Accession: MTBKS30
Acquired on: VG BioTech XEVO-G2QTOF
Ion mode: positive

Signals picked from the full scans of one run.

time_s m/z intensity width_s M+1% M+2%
133 234.111 2.6e2 2 - -
133 115.084 5.1e1 2 - -
134 252.143 1.8e2 1 - -
134 89.111 7.2e1 2 - -
134 145.025 1.2e2 1 - -
136 166.086 3.2e2 3 - -
136 120.080 1.7e3 2 - -
136 103.053 1.6e2 2 - -
136 131.047 5.8e1 2 - -
137 121.085 1.9e2 2 - -
137 79.053 6.6e1 2 - -
145 163.039 2.1e3 3 10 -
145 145.027 5.8e2 2 - -
145 251.139 2.0e3 3 - -
145 234.111 5.3e2 3 20 -
145 89.107 3.5e2 2 - -
145 135.042 2.4e2 2 - -
145 89.038 1.5e2 2 - -
146 117.032 3.1e2 3 - -
146 135.044 2.8e2 1 - -
146 72.080 2.1e2 3 - -
160 177.054 1.5e3 3 11 -
160 145.028 9.5e2 2 - -
161 248.127 1.8e2 3 - -
161 89.106 1.6e2 3 - -
161 89.037 1.8e2 2 - -
162 265.153 9.5e2 2 - -
165 273.065 2.1e2 2 - -
165 709.195 1.4e2 1 - -
165 518.133 5.0e1 3 - -
166 163.038 1.9e2 3 - -
166 517.133 1.6e2 3 - -
170 691.192 2.5e2 1 18 -
171 163.039 8.8e2 2 17 -
171 355.101 1.6e2 2 - -
171 499.128 1.9e2 2 - -
171 337.099 1.5e2 2 - -
173 177.054 1.0e3 3 - -
173 145.028 6.7e2 3 - -
174 149.057 8.3e1 2 - -
176 303.050 1.2e3 2 - -
179 303.045 3.3e2 1 - -
185 163.039 6.6e3 5 - -
185 145.028 2.8e3 5 - -
185 117.033 2.0e3 5 - -
185 135.044 1.7e3 5 9 -
185 79.056 1.0e2 4 - -
185 107.050 2.2e2 4 - -
186 89.038 1.1e3 4 8 -
186 146.038 1.0e2 3 - -
187 146.025 5.4e1 3 - -
196 163.041 1.3e2 3 - -
198 163.036 2.3e2 2 - -
203 163.039 1.7e3 3 9 -
203 145.028 7.7e2 3 - -
203 79.055 2.4e1 3 - -
204 117.033 5.2e2 3 - -
204 89.038 3.5e2 4 - -
204 135.044 5.5e2 4 - -
206 83.049 5.0e1 2 - -
207 240.159 1.4e3 2 - -
207 140.106 6.9e2 3 - -
207 96.080 1.3e2 2 - -
210 87.098 1.1e2 1 - -
212 235.180 1.4e3 3 19 -
212 86.096 1.1e3 3 - -
213 87.101 1.1e2 2 - -
223 918.238 1.8e2 1 - -
223 917.224 1.6e2 4 - -
223 818.273 1.4e2 2 - -
223 788.214 4.3e1 1 - -
223 179.048 9.7e1 1 - -
223 689.261 9.2e1 2 - -
223 917.278 1.8e2 1 - -
223 788.194 3.5e1 3 - -
224 916.250 9.8e2 4 36 24
224 787.207 2.2e2 1 - -
224 787.225 1.0e2 1 - -
224 917.242 2.9e2 1 - -
224 919.236 1.0e2 1 - -
227 125.113 1.2e2 2 - -
228 225.160 2.1e2 2 - -
228 93.074 4.4e1 2 - -
232 224.170 1.0e2 3 - -
235 129.056 4.7e1 4 - -
235 303.049 1.6e3 4 - -
235 465.105 1.6e2 3 - -
236 611.168 2.0e2 1 - -
236 466.097 3.9e1 3 - -
236 612.162 8.0e1 1 - -
239 145.025 1.2e2 1 - -
239 146.028 6.6e1 2 - -
239 344.151 1.8e2 1 - -
239 178.055 8.5e1 2 - -
240 177.054 5.1e2 2 - -
247 287.055 1.1e4 3 19 -
247 449.108 3.0e3 3 25 -
248 135.042 6.2e1 3 - -
249 289.061 2.8e2 2 - -
250 153.012 6.9e1 1 - -
